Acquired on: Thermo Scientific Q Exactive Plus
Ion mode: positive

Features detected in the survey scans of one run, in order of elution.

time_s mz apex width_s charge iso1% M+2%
690 548.8148 6.8e5 6 2 74 -
690 559.8217 6.4e5 6 2 76 -
691 508.1814 2.9e6 3 1 29 -
691 491.1549 2.6e6 3 1 27 -
691 513.1368 2.0e6 3 1 27 -
691 654.1451 1.8e6 5 - - -
691 558.5814 1.2e6 5 - - -
691 547.5745 1.1e6 4 - - -
691 547.3242 1.1e6 4 2 74 -
691 653.8941 1.1e6 5 2 104 -
691 373.2739 8.4e5 6 - - -
691 575.0855 8.0e5 5 - - -
691 579.5928 7.9e5 5 - - -
691 571.0798 7.7e5 5 1 51 -
691 570.8280 6.9e5 5 1 58 -
691 654.6465 6.6e5 4 - - -
691 637.1184 6.6e5 4 - - -
691 643.6400 6.3e5 4 - - -
691 638.8821 6.1e5 5 2 60 -
691 649.8890 6.1e5 4 - - -
691 586.5937 6.0e5 5 - - -
691 676.1580 1.5e6 4 - - -
691 440.3220 1.4e6 8 1 25 -
691 665.1516 1.4e6 4 2 41 -
691 569.5879 1.2e6 6 2 35 -
691 664.9007 1.2e6 4 2 93 -
691 675.9076 1.0e6 5 2 85 -
691 569.3371 1.0e6 6 2 70 -
691 92.0369 1.0e6 125 - - -
691 580.3418 9.7e5 7 2 84 -
691 558.3303 9.7e5 6 2 67 -
691 686.9135 8.7e5 4 2 115 -
691 594.8560 8.4e5 6 - - -
691 590.3482 8.0e5 8 - - -
691 586.3420 7.8e5 8 1 59 -
691 601.6057 7.2e5 5 - - -
691 605.6118 7.1e5 6 2 83 -
691 597.0983 7.0e5 6 1 51 -
691 594.6050 6.4e5 5 - - -
691 660.8951 6.1e5 3 - - -
692 303.1706 2.9e6 3 1 19 -
692 379.2957 1.4e6 3 - - -
692 687.1647 1.3e6 4 2 44 -
692 591.6009 1.3e6 5 - - -
692 580.5943 1.2e6 6 - - -
692 698.1711 1.1e6 3 2 51 -
692 570.9493 1.1e6 5 - - -
692 602.6072 1.1e6 5 - - -
692 591.3502 1.0e6 6 2 60 -
692 613.6140 9.0e5 6 2 43 -
692 602.3565 8.6e5 7 2 75 -
692 709.1775 8.6e5 3 - - -
692 697.9202 8.1e5 3 - - -
692 624.6205 7.4e5 6 - - -
692 635.3771 7.0e5 6 2 81 -
692 561.9433 6.8e5 4 - - -
692 111.0203 6.5e5 29 - - -
692 635.6270 6.5e5 5 2 46 -
692 646.6334 6.4e5 5 2 42 -
692 657.6399 6.3e5 5 2 41 -
692 627.8756 6.3e5 4 2 44 -
692 708.9265 6.0e5 3 2 106 -
693 448.3059 1.2e6 3 - - -
693 113.9637 1.2e6 31 - - -
693 483.3431 1.1e6 3 - - -
693 579.7543 1.0e6 5 - - -
693 579.9552 8.9e5 5 - - -
693 597.3652 8.6e5 5 - - -
693 613.3630 8.2e5 6 2 86 -
693 624.3688 6.9e5 6 2 89 -
693 535.7281 6.4e5 3 - - -
693 668.6464 6.1e5 4 - - -
694 355.2634 2.8e6 4 1 25 -
694 553.3392 8.8e5 4 - - -
694 562.1442 8.4e5 5 - - -
694 571.1497 7.7e5 5 - - -
694 544.5334 7.6e5 5 - - -
694 588.7604 6.8e5 4 - - -
694 623.7807 6.5e5 4 - - -
694 606.3707 6.4e5 8 - - -
694 553.1380 6.3e5 5 - - -
694 544.7338 6.2e5 4 - - -
694 562.3465 6.0e5 4 - - -
694 552.2075 2.4e6 3 - - -
694 110.0201 2.2e6 29 - - -
694 557.1628 1.2e6 2 1 30 -
694 588.5597 1.0e6 4 - - -
694 154.9903 7.1e5 30 - - -
694 535.1810 7.0e5 2 - - -
694 614.9755 6.8e5 4 - - -
694 361.0921 6.4e5 3 - - -
694 579.5541 6.3e5 5 - - -
694 632.5858 6.1e5 4 - - -
694 623.9813 6.1e5 4 - - -
695 606.1702 7.4e5 4 - - -
695 504.2912 6.5e5 2 - - -
696 419.3159 1.7e6 2 - - -
696 454.3530 1.6e6 2 - - -
696 401.3054 7.6e5 2 - - -
698 345.0610 1.7e6 3 - - -
698 596.2345 1.7e6 3 - - -
698 237.0762 1.4e6 6 1 13 -
698 288.1599 1.2e6 3 - - -
698 389.1236 9.9e5 3 - - -
698 601.1892 7.1e5 3 - - -
700 221.1390 1.4e6 3 - - -
700 243.1522 1.2e6 3 2 22 -
700 265.1653 1.2e6 3 - - -
700 133.0862 1.1e6 3 - - -
700 177.1126 8.3e5 3 - - -
700 89.0599 8.3e5 2 - - -
700 309.1915 7.6e5 3 - - -
700 199.1257 6.7e5 3 - - -
703 684.2867 2.6e6 3 1 35 -
704 728.3124 3.6e6 3 1 38 10
705 772.3383 2.8e6 3 1 43 11
706 816.3643 3.9e6 3 1 42 -
706 698.2651 1.0e6 4 1 24 -
706 451.3417 6.6e5 3 - - -
706 799.3378 6.4e5 3 - - -
706 562.3360 6.3e5 2 - - -
707 335.2370 3.2e6 3 1 30 -
707 860.3909 2.7e6 3 1 50 -
707 113.9638 2.2e6 7 - - -
707 466.3163 1.8e6 3 - - -
707 742.2915 1.0e6 4 1 40 -
708 904.4172 2.0e6 3 1 49 -
708 417.1998 1.1e6 2 - - -
708 786.3175 7.9e5 4 1 31 -
709 407.2795 2.2e6 4 1 26 -
709 948.4436 1.2e6 3 1 53 -
709 542.2899 8.5e5 2 - - -
709 439.2130 1.2e6 3 2 42 -
709 992.4700 7.4e5 4 1 52 -
710 461.2258 1.7e6 3 2 49 -
710 510.2383 7.4e5 5 2 44 -
710 1036.4956 7.3e5 3 1 60 -
711 571.2912 4.3e6 5 2 61 -
711 549.2778 3.4e6 6 2 58 -
711 483.2386 2.0e6 3 2 57 -
711 554.2647 1.2e6 5 2 51 -
711 562.7780 1.2e6 5 2 69 -
711 540.7647 1.1e6 6 2 55 -
711 532.2513 1.0e6 6 2 53 -
712 593.3043 3.6e6 4 2 61 -
712 615.3174 3.3e6 4 2 69 -
712 412.2907 3.0e6 6 1 21 -
712 527.2648 2.2e6 4 2 55 -
712 505.2517 1.9e6 3 2 65 -
712 606.8042 1.2e6 4 2 57 -
712 584.7911 1.1e6 4 2 81 -
712 628.8172 1.0e6 4 2 53 -
712 576.2780 8.3e5 6 2 64 -
712 496.7385 7.3e5 3 - - -
712 518.7517 7.0e5 5 - - -
713 637.3305 3.1e6 4 2 63 -
713 659.3435 2.9e6 3 2 66 -
713 681.3564 2.4e6 4 2 68 -
713 703.3697 2.2e6 4 2 67 -
713 415.3207 1.0e6 4 - - -
713 395.2642 9.2e5 7 1 19 -
713 650.8308 8.3e5 4 2 53 -
713 620.3041 8.0e5 3 2 58 -
713 672.8433 7.5e5 3 - - -
713 598.2906 7.4e5 4 2 72 -
713 490.2283 7.4e5 4 - - -
713 468.2153 6.6e5 4 - - -
713 694.8567 6.6e5 3 - - -
713 420.2282 2.4e6 4 1 28 -
713 725.3823 2.0e6 3 2 65 -
713 406.3529 1.5e6 4 - - -
713 769.4080 1.4e6 4 2 78 -
713 747.3959 1.3e6 4 2 76 -
713 791.4217 1.1e6 3 2 85 -
713 578.2811 1.1e6 4 2 70 -
713 813.4341 1.0e6 4 - - -
713 303.1705 1.0e6 4 - - -
713 295.1442 9.7e5 3 - - -
713 600.2936 9.0e5 5 2 70 -
713 556.2679 8.5e5 5 2 61 -
713 534.2545 8.2e5 4 - - -
713 622.3075 8.2e5 6 2 65 -
713 835.9497 7.2e5 3 - - -
713 512.2414 6.7e5 3 - - -
714 483.3526 1.8e6 9 - - -
715 621.6789 9.9e5 6 3 105 -
715 181.1225 8.2e5 3 - - -
715 518.9509 7.8e5 3 - - -
715 709.7303 6.9e5 6 - - -
715 680.3788 6.6e5 4 - - -
715 644.3198 6.3e5 6 2 81 -
715 695.0547 6.3e5 4 - - -
715 724.7403 6.3e5 6 - - -
715 504.2753 6.1e5 3 - - -
715 199.1330 6.0e5 5 - - -
716 636.3529 1.1e6 5 3 85 -
716 607.0031 1.1e6 5 - - -
716 592.3258 1.1e6 6 3 82 -
716 665.7044 9.2e5 5 3 95 -
716 577.6523 9.1e5 3 3 107 -
